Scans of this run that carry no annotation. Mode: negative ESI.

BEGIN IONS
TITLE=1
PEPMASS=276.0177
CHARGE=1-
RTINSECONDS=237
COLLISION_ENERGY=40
50.899 69
81.111 61
87.925 90
102.949 241
103.920 114
130.087 85
181.899 156
184.008 74
186.022 999
204.033 107
230.014 145
232.031 145
248.023 506
END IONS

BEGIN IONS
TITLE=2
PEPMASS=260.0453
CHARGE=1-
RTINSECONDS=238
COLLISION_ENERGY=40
130.088 482
154.047 112
157.006 109
159.180 108
230.036 158
260.046 999
END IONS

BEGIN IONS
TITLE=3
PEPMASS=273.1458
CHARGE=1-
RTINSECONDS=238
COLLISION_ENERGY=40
92.996 131
130.984 130
168.201 152
216.075 367
216.100 999
228.895 224
END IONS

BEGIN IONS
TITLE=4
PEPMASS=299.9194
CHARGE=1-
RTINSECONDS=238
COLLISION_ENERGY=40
163.992 517
187.943 999
224.091 553
233.975 556
END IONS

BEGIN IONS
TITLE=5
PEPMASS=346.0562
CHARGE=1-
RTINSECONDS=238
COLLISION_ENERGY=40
78.958 999
93.127 350
224.872 427
277.067 331
288.274 411
301.006 543
346.060 715
END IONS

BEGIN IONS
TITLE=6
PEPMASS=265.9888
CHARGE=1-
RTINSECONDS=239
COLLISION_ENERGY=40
108.019 82
133.014 274
150.041 999
176.058 98
216.820 64
219.848 219
219.984 101
232.868 51
260.014 50
END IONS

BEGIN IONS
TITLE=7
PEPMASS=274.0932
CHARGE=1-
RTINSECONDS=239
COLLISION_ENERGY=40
85.957 452
212.095 999
212.910 539
274.097 609
END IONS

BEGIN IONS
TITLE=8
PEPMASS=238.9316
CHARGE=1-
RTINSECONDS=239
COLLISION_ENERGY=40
74.997 144
78.941 131
79.934 110
102.956 442
200.105 129
206.811 128
210.896 283
217.243 999
END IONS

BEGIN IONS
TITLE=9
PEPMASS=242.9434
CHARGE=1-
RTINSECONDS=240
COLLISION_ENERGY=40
76.982 31
98.912 32
103.848 30
118.965 147
146.960 728
174.955 999
END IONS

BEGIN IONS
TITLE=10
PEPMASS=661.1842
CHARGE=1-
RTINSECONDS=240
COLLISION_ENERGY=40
71.013 254
125.955 236
219.794 533
219.820 999
248.194 243
300.996 421
628.711 273
661.185 629
END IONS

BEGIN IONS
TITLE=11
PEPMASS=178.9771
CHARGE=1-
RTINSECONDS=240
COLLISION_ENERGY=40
59.013 44
71.013 57
87.008 22
89.024 32
90.997 368
92.996 42
122.959 34
134.987 999
150.953 91
161.046 24
178.977 355
END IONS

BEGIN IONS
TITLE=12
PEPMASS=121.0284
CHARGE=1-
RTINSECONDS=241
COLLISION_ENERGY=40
56.632 47
62.473 123
75.963 49
114.045 52
121.028 999
END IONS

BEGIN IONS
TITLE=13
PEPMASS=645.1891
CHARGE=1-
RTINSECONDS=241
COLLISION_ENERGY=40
107.986 583
114.881 628
130.934 662
300.985 999
554.319 625
END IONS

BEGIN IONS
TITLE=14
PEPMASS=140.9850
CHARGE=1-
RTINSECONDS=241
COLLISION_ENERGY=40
50.432 559
58.205 585
62.374 999
62.560 556
69.094 592
79.090 572
81.405 610
94.564 689
97.299 596
128.473 619
134.255 585
END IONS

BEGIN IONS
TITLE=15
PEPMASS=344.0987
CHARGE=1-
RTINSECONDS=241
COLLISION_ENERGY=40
59.257 110
62.387 212
90.122 118
216.474 999
300.990 278
END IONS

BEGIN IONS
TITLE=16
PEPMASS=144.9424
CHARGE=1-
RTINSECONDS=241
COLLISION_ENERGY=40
52.310 828
53.126 930
57.887 831
58.125 890
59.604 999
63.915 838
74.518 955
96.155 992
113.450 835
142.430 904
END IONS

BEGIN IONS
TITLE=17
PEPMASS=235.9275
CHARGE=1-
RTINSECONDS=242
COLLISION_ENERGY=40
103.920 766
123.033 800
132.992 724
152.997 999
END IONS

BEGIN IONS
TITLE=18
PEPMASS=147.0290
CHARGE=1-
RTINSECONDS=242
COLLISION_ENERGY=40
52.828 568
62.401 999
81.009 563
83.836 512
111.768 522
120.120 588
134.397 555
END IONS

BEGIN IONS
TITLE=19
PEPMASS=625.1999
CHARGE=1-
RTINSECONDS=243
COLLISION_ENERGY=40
55.906 158
67.940 181
165.999 148
217.178 999
217.203 385
300.989 361
END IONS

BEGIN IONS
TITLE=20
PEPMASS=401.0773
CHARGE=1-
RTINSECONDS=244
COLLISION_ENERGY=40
59.911 272
71.013 363
94.987 235
102.986 275
107.072 270
135.032 735
220.946 999
300.995 432
401.080 498
END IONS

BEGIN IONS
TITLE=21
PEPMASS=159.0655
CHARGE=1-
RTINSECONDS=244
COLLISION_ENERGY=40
68.994 52
70.998 62
73.029 28
86.993 113
92.995 38
99.008 33
102.988 295
111.009 26
114.988 86
129.019 30
130.983 999
159.067 32
END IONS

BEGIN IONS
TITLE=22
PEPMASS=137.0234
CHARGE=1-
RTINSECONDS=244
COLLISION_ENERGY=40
50.065 661
53.202 647
62.386 999
121.511 746
124.124 656
133.170 809
END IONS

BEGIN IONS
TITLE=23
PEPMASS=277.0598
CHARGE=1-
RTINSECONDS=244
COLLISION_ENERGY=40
80.240 254
125.716 318
206.158 276
216.558 420
221.597 999
221.619 361
257.259 321
END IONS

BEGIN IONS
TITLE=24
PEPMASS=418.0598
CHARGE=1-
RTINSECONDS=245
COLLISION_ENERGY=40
85.121 523
138.846 540
150.042 999
152.813 522
282.084 959
300.976 779
301.012 636
331.901 602
END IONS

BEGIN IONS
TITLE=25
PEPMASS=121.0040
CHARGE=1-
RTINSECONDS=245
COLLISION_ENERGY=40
62.483 999
72.644 473
72.649 398
END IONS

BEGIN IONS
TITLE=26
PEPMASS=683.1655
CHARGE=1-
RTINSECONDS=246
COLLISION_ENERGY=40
50.034 109
214.881 999
214.908 529
300.989 410
387.955 115
502.450 137
541.906 119
END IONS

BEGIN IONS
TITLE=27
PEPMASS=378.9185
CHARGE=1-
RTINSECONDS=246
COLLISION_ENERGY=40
59.016 162
70.998 157
108.080 173
174.955 770
180.207 152
191.972 161
218.902 999
225.136 158
300.980 320
301.016 169
END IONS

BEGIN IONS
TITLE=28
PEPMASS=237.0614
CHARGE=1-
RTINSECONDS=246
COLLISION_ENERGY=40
132.991 925
152.997 999
200.925 907
END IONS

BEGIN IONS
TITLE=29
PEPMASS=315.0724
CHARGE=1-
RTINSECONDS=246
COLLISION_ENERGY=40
108.020 732
109.029 212
152.011 513
153.020 281
217.770 458
300.977 90
315.073 999
END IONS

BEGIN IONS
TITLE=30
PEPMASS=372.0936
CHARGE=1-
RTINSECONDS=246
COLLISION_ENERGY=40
111.965 256
122.025 809
171.892 280
249.066 999
301.008 859
END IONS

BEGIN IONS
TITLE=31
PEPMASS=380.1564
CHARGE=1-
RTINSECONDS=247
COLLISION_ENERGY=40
88.982 99
146.083 131
159.060 138
213.115 117
214.858 999
214.885 509
300.997 442
311.934 113
380.162 314
END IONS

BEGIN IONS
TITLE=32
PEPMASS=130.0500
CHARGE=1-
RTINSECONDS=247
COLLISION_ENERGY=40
62.408 919
101.036 999
106.836 723
END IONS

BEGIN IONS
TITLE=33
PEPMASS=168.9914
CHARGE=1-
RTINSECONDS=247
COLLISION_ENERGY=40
96.961 385
97.029 497
101.024 210
112.956 256
120.990 362
123.045 164
124.959 471
125.025 447
140.925 182
140.952 515
148.986 239
168.991 999
END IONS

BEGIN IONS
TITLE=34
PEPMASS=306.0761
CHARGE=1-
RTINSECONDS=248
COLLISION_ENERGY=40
88.925 621
197.035 650
215.972 788
215.987 999
219.017 926
300.988 958
END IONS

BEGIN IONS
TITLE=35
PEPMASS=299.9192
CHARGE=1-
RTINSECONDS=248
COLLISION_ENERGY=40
59.035 215
99.926 208
187.942 241
221.206 999
231.934 263
235.225 227
297.912 216
END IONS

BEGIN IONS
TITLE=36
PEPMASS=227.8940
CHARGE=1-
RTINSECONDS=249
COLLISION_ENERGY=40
131.983 845
143.911 973
217.847 999
END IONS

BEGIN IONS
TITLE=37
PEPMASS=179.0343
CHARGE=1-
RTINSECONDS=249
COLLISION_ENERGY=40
59.013 70
71.013 45
87.008 33
89.024 45
90.997 406
92.995 47
122.959 30
134.987 999
150.953 111
179.037 78
END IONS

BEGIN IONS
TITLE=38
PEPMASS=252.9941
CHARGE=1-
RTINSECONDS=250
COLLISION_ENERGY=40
62.420 201
62.843 94
120.720 89
136.791 107
175.324 95
206.993 122
214.376 412
214.402 999
END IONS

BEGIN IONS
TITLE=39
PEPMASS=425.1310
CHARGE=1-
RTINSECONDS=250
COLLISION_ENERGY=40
77.949 629
115.091 759
157.108 625
300.997 885
425.134 999
END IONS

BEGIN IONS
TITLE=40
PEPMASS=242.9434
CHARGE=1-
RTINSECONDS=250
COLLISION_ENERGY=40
66.027 30
87.008 50
118.965 164
146.960 660
174.955 999
214.129 426
END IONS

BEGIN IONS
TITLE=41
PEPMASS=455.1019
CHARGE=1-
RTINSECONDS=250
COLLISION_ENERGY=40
55.929 476
162.116 522
213.997 527
214.095 999
214.144 618
301.003 630
346.806 596
396.243 484
END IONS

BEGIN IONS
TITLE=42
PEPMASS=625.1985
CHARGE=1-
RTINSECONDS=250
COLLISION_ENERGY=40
66.014 264
216.821 981
216.848 999
300.977 482
301.010 300
457.859 347
568.298 328
END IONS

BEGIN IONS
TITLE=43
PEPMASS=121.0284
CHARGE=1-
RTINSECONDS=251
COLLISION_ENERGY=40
62.842 56
66.262 66
74.840 54
83.799 50
114.602 58
121.028 999
END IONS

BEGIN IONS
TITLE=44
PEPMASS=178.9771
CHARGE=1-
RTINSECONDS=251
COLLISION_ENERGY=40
59.013 50
71.013 46
87.008 22
89.024 45
90.997 410
92.995 36
108.021 20
122.959 31
134.987 999
150.953 138
161.046 24
178.977 373
END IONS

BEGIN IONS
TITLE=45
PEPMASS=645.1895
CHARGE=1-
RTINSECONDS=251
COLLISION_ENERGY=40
54.973 575
300.998 999
520.405 679
528.598 718
645.195 786
END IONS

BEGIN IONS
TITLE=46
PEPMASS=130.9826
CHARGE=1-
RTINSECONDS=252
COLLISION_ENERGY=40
62.376 999
65.140 652
65.947 704
74.934 763
78.461 759
END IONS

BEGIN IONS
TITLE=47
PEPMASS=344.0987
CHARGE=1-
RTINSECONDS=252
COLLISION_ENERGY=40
72.011 873
76.910 736
132.060 918
155.935 784
164.821 823
301.004 999
END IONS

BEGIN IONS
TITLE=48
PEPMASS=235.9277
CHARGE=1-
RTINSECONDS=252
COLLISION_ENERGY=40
107.855 725
132.990 786
152.997 999
173.004 826
END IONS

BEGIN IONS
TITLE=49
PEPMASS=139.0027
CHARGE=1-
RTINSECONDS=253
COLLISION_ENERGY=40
76.953 999
127.736 813
END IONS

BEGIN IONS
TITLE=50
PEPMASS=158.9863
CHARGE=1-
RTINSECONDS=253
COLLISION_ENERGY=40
59.013 21
68.995 30
70.998 57
73.029 26
86.993 118
92.996 27
102.988 309
114.988 75
129.020 33
130.983 999
END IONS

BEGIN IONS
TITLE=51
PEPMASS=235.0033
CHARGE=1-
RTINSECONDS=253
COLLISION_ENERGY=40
128.052 420
166.924 999
END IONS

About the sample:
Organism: Triticum aestivum
Acquired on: Thermo Q Exactive HF-X Orbitrap
Extract: 80% methanol
Method: negative polarity, C18
Strain: Zhoumai 22
Material: grain
Sample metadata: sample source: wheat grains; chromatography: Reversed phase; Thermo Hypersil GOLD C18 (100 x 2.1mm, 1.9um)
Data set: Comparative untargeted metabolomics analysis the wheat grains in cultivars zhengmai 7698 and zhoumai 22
